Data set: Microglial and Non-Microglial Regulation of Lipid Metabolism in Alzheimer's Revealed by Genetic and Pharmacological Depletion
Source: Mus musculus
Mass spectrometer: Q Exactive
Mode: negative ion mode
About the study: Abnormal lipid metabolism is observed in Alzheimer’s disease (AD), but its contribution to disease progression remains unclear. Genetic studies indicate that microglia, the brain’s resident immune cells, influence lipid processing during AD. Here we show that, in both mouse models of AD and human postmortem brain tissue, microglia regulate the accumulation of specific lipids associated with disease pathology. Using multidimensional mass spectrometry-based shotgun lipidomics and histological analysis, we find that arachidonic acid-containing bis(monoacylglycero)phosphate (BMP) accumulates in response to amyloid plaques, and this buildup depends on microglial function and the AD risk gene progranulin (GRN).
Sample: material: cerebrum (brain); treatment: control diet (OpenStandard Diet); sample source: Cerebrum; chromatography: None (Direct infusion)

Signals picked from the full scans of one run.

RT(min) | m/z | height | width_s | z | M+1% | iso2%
2.52 | 854.494 | 1.4e4 | 12 | - | - | -
2.52 | 917.536 | 1.4e4 | 4 | - | - | -
2.52 | 781.531 | 1.4e4 | 10 | - | - | -
2.52 | 805.540 | 1.4e4 | 6 | - | - | -
2.54 | 779.575 | 2.1e4 | 15 | - | - | -
2.54 | 603.270 | 2.0e4 | 21 | - | - | -
2.54 | 858.943 | 1.6e4 | 4 | - | - | -
2.54 | 658.947 | 1.5e4 | 4 | - | - | -
2.57 | 766.567 | 2.2e4 | 5 | - | - | -
2.57 | 776.434 | 1.9e4 | 17 | - | - | -
2.57 | 807.498 | 1.9e4 | 41 | - | - | -
2.57 | 629.489 | 1.7e4 | 12 | - | - | -
2.57 | 743.539 | 1.7e4 | 28 | - | - | -
2.57 | 796.985 | 1.6e4 | 13 | - | - | -
2.57 | 663.423 | 1.5e4 | 3 | - | - | -
2.57 | 913.577 | 1.3e4 | 5 | - | - | -
2.57 | 793.435 | 1.3e4 | 7 | - | - | -
2.57 | 723.475 | 1.3e4 | 6 | - | - | -
2.57 | 895.333 | 1.3e4 | 21 | - | - | -
2.57 | 725.257 | 1.3e4 | 19 | - | - | -
2.58 | 794.544 | 3.3e5 | 3 | 1 | 46 | -
2.58 | 710.430 | 2.2e5 | 3 | 1 | 45 | 10
2.58 | 768.528 | 1.5e5 | 9 | 1 | 49 | -
2.58 | 822.575 | 7.4e4 | 3 | 1 | 51 | 31
2.58 | 840.527 | 7.0e4 | 3 | - | - | -
2.58 | 816.529 | 6.6e4 | 6 | 1 | 49 | 37
2.58 | 750.541 | 6.4e4 | 3 | - | - | -
2.58 | 834.619 | 6.2e4 | 6 | 1 | 58 | 30
2.58 | 879.603 | 6.1e4 | 3 | - | - | -
2.58 | 681.471 | 6.1e4 | 5 | - | - | -
2.58 | 975.779 | 5.7e4 | 10 | - | - | -
2.58 | 907.634 | 5.4e4 | 6 | - | - | -
2.58 | 638.293 | 5.3e4 | 6 | - | - | -
2.58 | 826.513 | 5.3e4 | 3 | - | - | -
2.58 | 844.559 | 4.8e4 | 3 | 1 | 50 | -
2.58 | 761.491 | 4.7e4 | 9 | - | - | -
2.58 | 723.454 | 4.3e4 | 6 | - | - | -
2.58 | 797.545 | 4.2e4 | 3 | - | - | -
2.58 | 764.521 | 4.1e4 | 6 | - | - | -
2.58 | 600.510 | 3.9e4 | 9 | 1 | 45 | -
2.58 | 721.518 | 3.8e4 | 3 | - | - | -
2.58 | 880.508 | 3.5e4 | 5 | - | - | -
2.58 | 814.558 | 3.4e4 | 80 | - | - | -
2.58 | 724.447 | 3.1e4 | 3 | - | - | -
2.58 | 744.552 | 3.1e4 | 5 | - | - | -
2.58 | 820.560 | 3.1e4 | 4 | - | - | -
2.58 | 714.369 | 2.9e4 | 5 | - | - | -
2.58 | 611.283 | 2.9e4 | 5 | - | - | -
2.58 | 792.543 | 2.8e4 | 3 | - | - | -
2.58 | 861.638 | 2.8e4 | 8 | - | - | -
2.58 | 740.382 | 2.8e4 | 14 | - | - | -
2.58 | 727.544 | 2.8e4 | 4 | - | - | -
2.58 | 773.491 | 2.7e4 | 21 | - | - | -
2.58 | 700.525 | 2.7e4 | 6 | - | - | -
2.58 | 844.528 | 2.7e4 | 5 | - | - | -
2.58 | 776.558 | 2.7e4 | 7 | - | - | -
2.58 | 868.560 | 2.6e4 | 9 | 1 | 51 | -
2.58 | 780.528 | 2.4e4 | 7 | - | - | -
2.58 | 618.404 | 2.3e4 | 5 | - | - | -
2.58 | 892.643 | 2.2e4 | 9 | - | - | -
2.58 | 788.521 | 2.1e4 | 5 | 1 | 71 | -
2.58 | 651.385 | 2.1e4 | 10 | - | - | -
2.58 | 784.483 | 2.1e4 | 14 | - | - | -
2.58 | 818.580 | 2.1e4 | 4 | - | - | -
2.58 | 667.321 | 2.0e4 | 10 | - | - | -
2.58 | 653.305 | 2.0e4 | 8 | - | - | -
2.58 | 714.274 | 1.9e4 | 11 | - | - | -
2.58 | 842.545 | 1.8e4 | 4 | - | - | -
2.58 | 659.535 | 1.8e4 | 6 | - | - | -
2.58 | 941.918 | 1.8e4 | 12 | - | - | -
2.58 | 846.636 | 1.8e4 | 14 | - | - | -
2.58 | 625.292 | 1.7e4 | 12 | - | - | -
2.58 | 605.246 | 1.7e4 | 8 | - | - | -
2.58 | 658.441 | 1.7e4 | 4 | - | - | -
2.58 | 640.290 | 1.7e4 | 19 | - | - | -
2.58 | 619.398 | 1.7e4 | 16 | - | - | -
2.58 | 569.198 | 1.6e4 | 3 | - | - | -
2.58 | 847.641 | 1.6e4 | 12 | - | - | -
2.58 | 643.552 | 1.6e4 | 87 | - | - | -
2.58 | 841.927 | 1.5e4 | 4 | - | - | -
2.58 | 733.233 | 1.5e4 | 6 | - | - | -
2.58 | 604.252 | 1.5e4 | 13 | - | - | -
2.58 | 796.445 | 1.5e4 | 18 | - | - | -
2.58 | 893.534 | 1.5e4 | 26 | - | - | -
2.58 | 766.311 | 1.4e4 | 18 | - | - | -
2.58 | 891.922 | 1.4e4 | 8 | - | - | -
2.58 | 909.587 | 1.4e4 | 4 | - | - | -
2.58 | 598.494 | 1.4e4 | 4 | - | - | -
2.58 | 729.560 | 1.4e4 | 5 | - | - | -
2.58 | 828.510 | 1.4e4 | 5 | - | - | -
2.58 | 977.783 | 1.3e4 | 6 | - | - | -
2.58 | 563.333 | 1.3e4 | 8 | - | - | -
2.58 | 627.451 | 1.2e4 | 2 | - | - | -
2.59 | 725.993 | 1.9e4 | 15 | 2 | 126 | -
2.59 | 743.439 | 1.8e4 | 9 | - | - | -
2.59 | 766.513 | 1.8e4 | 14 | - | - | -
2.59 | 874.604 | 1.7e4 | 32 | - | - | -
2.59 | 683.467 | 1.6e4 | 18 | - | - | -
2.59 | 826.431 | 1.4e4 | 5 | - | - | -
2.59 | 678.401 | 1.3e4 | 23 | - | - | -
2.62 | 757.382 | 1.6e4 | 9 | - | - | -
2.63 | 804.536 | 1.9e4 | 19 | - | - | -
2.63 | 559.294 | 1.7e4 | 39 | - | - | -
2.63 | 693.443 | 1.6e4 | 33 | - | - | -
2.63 | 840.952 | 1.3e4 | 4 | - | - | -
2.63 | 658.442 | 1.3e4 | 4 | - | - | -
2.64 | 901.541 | 2.6e4 | 39 | - | - | -
2.66 | 742.421 | 1.3e4 | 6 | - | - | -
2.66 | 784.504 | 1.3e4 | 4 | - | - | -
2.69 | 724.429 | 6.2e4 | 6 | - | - | -
2.69 | 809.515 | 2.7e4 | 25 | - | - | -
2.69 | 851.525 | 1.8e4 | 38 | - | - | -
2.69 | 617.945 | 1.8e4 | 19 | - | - | -
2.69 | 813.545 | 1.7e4 | 77 | - | - | -
2.69 | 802.956 | 1.7e4 | 21 | - | - | -
2.69 | 908.941 | 1.7e4 | 26 | - | - | -
2.69 | 844.604 | 1.5e4 | 38 | - | - | -
2.69 | 691.943 | 1.3e4 | 12 | - | - | -
2.69 | 913.577 | 1.3e4 | 10 | - | - | -
2.70 | 861.591 | 1.7e4 | 38 | - | - | -
2.70 | 770.503 | 1.6e4 | 51 | - | - | -
2.70 | 939.832 | 1.5e4 | 5 | - | - | -
2.70 | 752.846 | 1.4e4 | 18 | - | - | -
2.71 | 834.560 | 1.7e4 | 11 | - | - | -
2.72 | 856.927 | 1.5e4 | 13 | - | - | -
2.72 | 991.913 | 1.3e4 | 26 | - | - | -
2.74 | 756.934 | 1.3e4 | 8 | - | - | -
2.75 | 850.521 | 3.0e4 | 46 | - | - | -
2.76 | 826.548 | 1.3e4 | 15 | - | - | -
2.76 | 713.993 | 1.3e4 | 6 | - | - | -
2.78 | 772.985 | 2.5e4 | 4 | - | - | -
2.78 | 600.255 | 1.5e4 | 11 | - | - | -
2.79 | 801.544 | 1.4e4 | 34 | - | - | -
2.79 | 908.637 | 1.3e4 | 14 | - | - | -
2.80 | 750.498 | 4.3e4 | 9 | - | - | -
2.80 | 651.385 | 1.6e4 | 30 | - | - | -
2.80 | 745.555 | 1.4e4 | 15 | - | - | -
2.80 | 828.510 | 1.3e4 | 4 | - | - | -
2.81 | 683.468 | 2.0e4 | 8 | - | - | -
2.81 | 847.641 | 1.7e4 | 7 | - | - | -
2.81 | 629.489 | 1.6e4 | 24 | - | - | -
2.81 | 563.333 | 1.5e4 | 17 | - | - | -
2.81 | 692.528 | 1.3e4 | 5 | - | - | -
2.83 | 724.985 | 3.4e4 | 9 | - | - | -
2.83 | 751.503 | 1.7e4 | 53 | - | - | -
2.83 | 759.534 | 1.7e4 | 43 | - | - | -
2.83 | 902.951 | 1.4e4 | 13 | - | - | -
2.83 | 843.529 | 1.3e4 | 5 | - | - | -
2.84 | 854.494 | 2.1e4 | 16 | - | - | -
2.84 | 719.467 | 1.9e4 | 23 | - | - | -
2.84 | 593.448 | 1.9e4 | 20 | - | - | -
2.84 | 560.452 | 1.6e4 | 16 | - | - | -
2.84 | 858.944 | 1.3e4 | 6 | - | - | -
2.85 | 725.433 | 3.1e4 | 3 | - | - | -
2.85 | 723.475 | 2.4e4 | 3 | - | - | -
2.85 | 834.559 | 1.8e4 | 13 | - | - | -
2.85 | 844.605 | 1.6e4 | 9 | - | - | -
2.85 | 958.789 | 1.5e4 | 48 | - | - | -
2.85 | 661.544 | 1.5e4 | 15 | - | - | -
2.85 | 757.382 | 1.3e4 | 10 | - | - | -
2.85 | 857.465 | 1.2e4 | 18 | - | - | -
2.86 | 822.523 | 1.9e4 | 60 | - | - | -
2.86 | 756.934 | 1.5e4 | 7 | - | - | -
2.86 | 854.931 | 1.4e4 | 13 | - | - | -
2.87 | 849.638 | 1.6e4 | 11 | - | - | -
2.87 | 814.594 | 1.3e4 | 8 | - | - | -
2.88 | 577.439 | 1.6e4 | 13 | - | - | -
2.88 | 600.254 | 1.4e4 | 6 | - | - | -
2.88 | 713.993 | 1.4e4 | 3 | - | - | -
2.88 | 742.421 | 1.3e4 | 4 | - | - | -
2.89 | 556.315 | 2.0e4 | 25 | - | - | -
2.89 | 794.566 | 1.8e4 | 23 | - | - | -
2.89 | 610.449 | 1.7e4 | 11 | - | - | -
2.89 | 893.441 | 1.6e4 | 15 | - | - | -
2.89 | 663.424 | 1.4e4 | 13 | - | - | -
2.89 | 725.450 | 1.4e4 | 7 | - | - | -
2.89 | 695.359 | 1.4e4 | 10 | - | - | -
2.89 | 909.587 | 1.3e4 | 3 | - | - | -
2.89 | 902.545 | 1.9e4 | 20 | - | - | -
2.89 | 781.516 | 1.3e4 | 5 | - | - | -
2.92 | 662.431 | 1.9e4 | 10 | - | - | -
2.92 | 559.377 | 1.8e4 | 25 | - | - | -
2.92 | 788.521 | 1.8e4 | 18 | - | - | -
2.92 | 725.257 | 1.7e4 | 38 | - | - | -
2.92 | 779.576 | 1.5e4 | 6 | - | - | -
2.92 | 890.948 | 1.5e4 | 14 | - | - | -
2.92 | 569.198 | 1.4e4 | 12 | - | - | -
2.92 | 893.534 | 1.4e4 | 20 | - | - | -
2.92 | 603.270 | 1.4e4 | 5 | - | - | -
2.92 | 853.575 | 1.3e4 | 4 | - | - | -
2.92 | 729.560 | 1.3e4 | 7 | - | - | -
2.92 | 782.488 | 1.3e4 | 6 | - | - | -
2.94 | 580.278 | 1.9e4 | 8 | - | - | -
2.94 | 839.504 | 1.4e4 | 5 | - | - | -
2.94 | 874.604 | 1.3e4 | 8 | - | - | -
2.95 | 812.539 | 3.2e4 | 3 | - | - | -
2.95 | 798.534 | 1.7e4 | 19 | - | - | -
2.96 | 862.651 | 4.4e4 | 16 | - | - | -
2.96 | 749.993 | 4.4e4 | 29 | - | - | -
2.96 | 802.512 | 4.2e4 | 10 | 1 | 61 | -
2.96 | 765.565 | 4.1e4 | 7 | 1 | 55 | -
2.96 | 841.531 | 3.7e4 | 6 | - | - | -
2.96 | 724.483 | 3.3e4 | 4 | 1 | 69 | -
2.96 | 840.562 | 3.1e4 | 18 | - | - | -
2.96 | 586.494 | 2.8e4 | 4 | - | - | -
2.96 | 771.529 | 2.7e4 | 6 | - | - | -
2.96 | 727.001 | 2.6e4 | 13 | - | - | -
2.96 | 796.445 | 1.8e4 | 13 | - | - | -
2.96 | 601.513 | 1.8e4 | 17 | - | - | -
2.96 | 560.452 | 1.8e4 | 25 | - | - | -
2.96 | 598.494 | 1.8e4 | 7 | - | - | -
2.96 | 691.942 | 1.8e4 | 21 | - | - | -
2.96 | 911.556 | 1.7e4 | 78 | - | - | -
2.96 | 728.510 | 1.7e4 | 4 | - | - | -
2.96 | 838.537 | 1.7e4 | 35 | - | - | -
2.96 | 683.468 | 1.7e4 | 12 | - | - | -
2.96 | 908.637 | 1.7e4 | 5 | - | - | -
2.96 | 846.525 | 1.6e4 | 4 | - | - | -
2.96 | 615.193 | 1.5e4 | 27 | - | - | -
2.96 | 766.311 | 1.5e4 | 6 | - | - | -
2.96 | 821.563 | 1.5e4 | 9 | - | - | -
2.96 | 847.641 | 1.5e4 | 8 | - | - | -
2.96 | 625.292 | 1.5e4 | 21 | - | - | -
2.96 | 828.509 | 1.5e4 | 8 | - | - | -
2.96 | 604.252 | 1.4e4 | 35 | - | - | -
2.96 | 558.383 | 1.4e4 | 9 | - | - | -
2.96 | 649.385 | 1.4e4 | 6 | - | - | -
2.96 | 913.577 | 1.4e4 | 12 | - | - | -
2.96 | 567.948 | 1.3e4 | 8 | - | - | -
2.96 | 568.967 | 1.2e4 | 4 | - | - | -
2.96 | 814.593 | 1.2e4 | 3 | - | - | -
2.96 | 728.557 | 3.7e4 | 7 | - | - | -
2.96 | 844.529 | 1.7e4 | 25 | - | - | -
2.96 | 565.437 | 1.5e4 | 6 | - | - | -
2.96 | 893.618 | 1.4e4 | 19 | - | - | -
2.96 | 714.274 | 1.4e4 | 14 | - | - | -
2.99 | 807.532 | 1.3e4 | 3 | - | - | -
2.99 | 831.535 | 1.3e4 | 23 | - | - | -
3.00 | 693.442 | 1.5e4 | 5 | - | - | -
3.00 | 742.955 | 1.5e4 | 34 | - | - | -
3.00 | 854.931 | 1.4e4 | 5 | - | - | -
3.00 | 752.846 | 1.4e4 | 10 | - | - | -
3.00 | 796.558 | 1.4e4 | 5 | - | - | -
3.01 | 758.932 | 1.8e4 | 22 | - | - | -
3.01 | 902.951 | 1.4e4 | 7 | - | - | -
3.02 | 590.949 | 1.3e4 | 51 | - | - | -
3.03 | 954.923 | 1.3e4 | 10 | - | - | -
3.05 | 917.536 | 1.4e4 | 14 | - | - | -
3.06 | 856.927 | 1.7e4 | 36 | - | - | -
3.08 | 807.533 | 1.3e4 | 7 | - | - | -
3.09 | 723.977 | 1.4e4 | 12 | - | - | -
3.09 | 729.560 | 1.3e4 | 13 | - | - | -
3.10 | 751.503 | 2.1e4 | 10 | - | - | -
3.10 | 597.426 | 1.5e4 | 35 | - | - | -
3.10 | 565.437 | 1.4e4 | 9 | - | - | -
3.10 | 593.448 | 1.3e4 | 9 | - | - | -
3.10 | 640.290 | 1.3e4 | 7 | - | - | -
3.10 | 662.431 | 1.3e4 | 4 | - | - | -
3.14 | 743.439 | 1.6e4 | 14 | - | - | -
3.15 | 991.913 | 1.3e4 | 10 | - | - | -
3.19 | 593.448 | 1.3e4 | 6 | - | - | -
3.19 | 723.476 | 1.3e4 | 8 | - | - | -
3.20 | 741.428 | 1.7e4 | 12 | - | - | -
3.21 | 601.513 | 1.8e4 | 5 | - | - | -
3.21 | 683.468 | 1.4e4 | 4 | - | - | -
3.21 | 893.534 | 1.4e4 | 2 | - | - | -
3.21 | 581.291 | 1.3e4 | 5 | - | - | -
3.21 | 756.934 | 1.3e4 | 23 | - | - | -
3.21 | 892.946 | 1.3e4 | 30 | - | - | -
3.22 | 727.507 | 3.3e4 | 6 | 2 | 115 | -
3.22 | 858.944 | 1.7e4 | 28 | - | - | -
3.22 | 823.529 | 1.6e4 | 32 | - | - | -
3.22 | 890.949 | 1.3e4 | 18 | - | - | -
3.23 | 600.255 | 1.5e4 | 10 | - | - | -
3.26 | 804.536 | 1.4e4 | 24 | - | - | -
3.27 | 591.949 | 1.6e4 | 5 | - | - | -
3.29 | 902.545 | 1.4e4 | 24 | - | - | -
3.30 | 765.565 | 4.6e4 | 15 | - | - | -
3.30 | 797.545 | 3.8e4 | 8 | - | - | -
3.30 | 749.529 | 3.2e4 | 4 | - | - | -
3.30 | 868.560 | 3.1e4 | 5 | - | - | -
3.30 | 824.572 | 2.3e4 | 14 | - | - | -
3.30 | 849.638 | 1.5e4 | 6 | - | - | -
3.30 | 886.938 | 1.5e4 | 40 | - | - | -
3.30 | 939.832 | 1.4e4 | 7 | - | - | -
3.30 | 569.198 | 1.3e4 | 7 | - | - | -
3.30 | 770.525 | 4.5e4 | 9 | - | - | -
3.30 | 794.566 | 1.7e4 | 18 | - | - | -
3.30 | 603.270 | 1.6e4 | 29 | - | - | -
3.30 | 893.442 | 1.5e4 | 6 | - | - | -
3.30 | 877.937 | 1.4e4 | 8 | - | - | -
3.30 | 877.624 | 1.3e4 | 8 | - | - | -
3.30 | 971.764 | 1.3e4 | 12 | - | - | -
3.30 | 691.454 | 1.3e4 | 19 | - | - | -
3.30 | 597.426 | 1.3e4 | 31 | - | - | -
3.31 | 747.977 | 2.3e4 | 12 | - | - | -
3.32 | 740.425 | 5.2e4 | 7 | 1 | 35 | -
3.32 | 907.634 | 5.1e4 | 7 | - | - | -
3.32 | 784.483 | 2.4e4 | 6 | - | - | -
3.32 | 702.469 | 2.3e4 | 19 | - | - | -
3.32 | 834.561 | 2.2e4 | 23 | - | - | -
3.32 | 813.544 | 2.2e4 | 17 | - | - | -
3.32 | 713.491 | 1.8e4 | 21 | 2 | 74 | -
3.32 | 844.604 | 1.5e4 | 35 | - | - | -
3.32 | 862.553 | 1.5e4 | 25 | - | - | -
3.32 | 908.941 | 1.4e4 | 17 | - | - | -
3.32 | 602.507 | 1.4e4 | 5 | - | - | -
3.32 | 659.535 | 1.4e4 | 25 | - | - | -
3.32 | 902.636 | 1.4e4 | 5 | - | - | -
3.33 | 857.465 | 1.3e4 | 3 | - | - | -
3.34 | 836.615 | 1.8e4 | 9 | - | - | -
3.34 | 668.961 | 1.7e4 | 6 | - | - | -
3.34 | 813.581 | 1.5e4 | 14 | - | - | -
3.34 | 920.921 | 1.4e4 | 5 | - | - | -
3.34 | 796.558 | 1.3e4 | 4 | - | - | -
3.35 | 721.519 | 3.4e4 | 9 | - | - | -
3.35 | 788.521 | 2.3e4 | 8 | - | - | -
3.35 | 680.361 | 1.9e4 | 8 | - | - | -
3.35 | 842.545 | 1.9e4 | 4 | - | - | -
3.35 | 618.404 | 1.5e4 | 21 | - | - | -
3.35 | 651.385 | 1.5e4 | 8 | - | - | -
3.37 | 958.789 | 1.4e4 | 12 | - | - | -
3.38 | 771.529 | 2.6e4 | 9 | - | - | -
3.38 | 798.533 | 1.7e4 | 12 | - | - | -
3.38 | 821.563 | 1.6e4 | 8 | - | - | -
3.38 | 866.544 | 1.4e4 | 14 | - | - | -
3.38 | 869.564 | 1.3e4 | 6 | - | - | -
3.39 | 724.447 | 3.3e4 | 4 | - | - | -
3.39 | 556.315 | 2.0e4 | 15 | - | - | -
3.39 | 603.403 | 1.7e4 | 9 | - | - | -
3.39 | 895.333 | 1.7e4 | 16 | - | - | -
3.39 | 681.354 | 1.5e4 | 19 | - | - | -
3.39 | 864.647 | 1.4e4 | 6 | - | - | -
3.39 | 792.526 | 1.4e4 | 7 | - | - | -
3.40 | 681.471 | 6.1e4 | 13 | - | - | -
3.40 | 645.432 | 5.1e4 | 4 | - | - | -
3.40 | 844.559 | 4.2e4 | 4 | - | - | -
3.40 | 722.512 | 3.9e4 | 9 | - | - | -
3.40 | 880.509 | 3.1e4 | 9 | - | - | -
3.40 | 827.516 | 2.4e4 | 9 | - | - | -
3.40 | 798.482 | 2.0e4 | 18 | - | - | -
3.40 | 846.637 | 1.7e4 | 15 | - | - | -
3.40 | 893.534 | 1.7e4 | 17 | - | - | -
3.40 | 615.193 | 1.7e4 | 35 | - | - | -
3.40 | 975.917 | 1.6e4 | 20 | - | - | -
3.40 | 565.437 | 1.5e4 | 12 | - | - | -
3.40 | 828.510 | 1.4e4 | 22 | - | - | -
3.40 | 577.439 | 1.4e4 | 10 | - | - | -
3.40 | 558.330 | 1.4e4 | 7 | - | - | -
3.40 | 909.588 | 1.4e4 | 7 | - | - | -
3.40 | 691.454 | 1.3e4 | 3 | - | - | -
3.40 | 789.525 | 1.3e4 | 13 | - | - | -
3.41 | 737.993 | 4.2e4 | 12 | 2 | 117 | -
3.41 | 748.483 | 3.8e4 | 10 | - | - | -
3.41 | 817.532 | 3.6e4 | 13 | - | - | -
3.41 | 892.614 | 2.5e4 | 7 | 1 | 65 | -
3.41 | 683.467 | 1.9e4 | 21 | - | - | -
3.41 | 734.488 | 1.7e4 | 20 | - | - | -
3.41 | 893.442 | 1.6e4 | 6 | - | - | -
3.41 | 713.993 | 1.5e4 | 7 | - | - | -
3.41 | 939.832 | 1.5e4 | 6 | - | - | -
3.41 | 784.985 | 1.4e4 | 6 | - | - | -
3.41 | 649.384 | 1.3e4 | 7 | - | - | -
3.42 | 760.984 | 3.0e4 | 28 | - | - | -
3.42 | 735.978 | 2.6e4 | 20 | - | - | -
3.42 | 757.382 | 1.7e4 | 27 | - | - | -
3.42 | 660.446 | 1.7e4 | 42 | - | - | -
3.42 | 559.294 | 1.4e4 | 8 | - | - | -
3.42 | 763.000 | 1.3e4 | 4 | - | - | -
3.42 | 913.578 | 1.3e4 | 6 | - | - | -
3.44 | 901.541 | 2.1e4 | 25 | - | - | -
3.44 | 917.536 | 1.3e4 | 6 | - | - | -
3.45 | 593.448 | 1.4e4 | 9 | - | - | -
3.45 | 693.443 | 1.3e4 | 14 | - | - | -
3.45 | 890.949 | 1.2e4 | 22 | - | - | -
3.47 | 777.561 | 2.8e4 | 6 | - | - | -
3.47 | 766.513 | 2.3e4 | 15 | - | - | -
3.47 | 558.383 | 2.1e4 | 9 | - | - | -
3.47 | 658.442 | 2.1e4 | 21 | - | - | -
3.47 | 784.504 | 1.7e4 | 25 | - | - | -
3.47 | 629.489 | 1.6e4 | 19 | - | - | -
3.47 | 792.526 | 1.5e4 | 4 | - | - | -
3.47 | 610.449 | 1.4e4 | 20 | - | - | -
3.47 | 743.438 | 1.3e4 | 6 | - | - | -
3.47 | 661.544 | 1.3e4 | 26 | - | - | -
3.48 | 704.958 | 1.4e4 | 31 | - | - | -
3.48 | 766.311 | 1.4e4 | 13 | - | - | -
3.48 | 984.822 | 1.3e4 | 9 | - | - | -
3.51 | 776.556 | 3.5e4 | 15 | - | - | -
3.51 | 701.529 | 1.6e4 | 7 | - | - | -
3.51 | 729.560 | 1.4e4 | 27 | - | - | -
3.51 | 735.476 | 3.0e4 | 6 | - | - | -
3.51 | 804.536 | 1.7e4 | 9 | - | - | -
3.53 | 608.950 | 1.3e4 | 8 | - | - | -
3.54 | 603.403 | 1.7e4 | 6 | - | - | -
3.55 | 749.530 | 3.5e4 | 3 | - | - | -
3.55 | 842.544 | 1.9e4 | 5 | - | - | -
3.55 | 691.455 | 1.8e4 | 13 | - | - | -
3.55 | 640.290 | 1.5e4 | 9 | - | - | -
3.55 | 569.198 | 1.5e4 | 6 | - | - | -
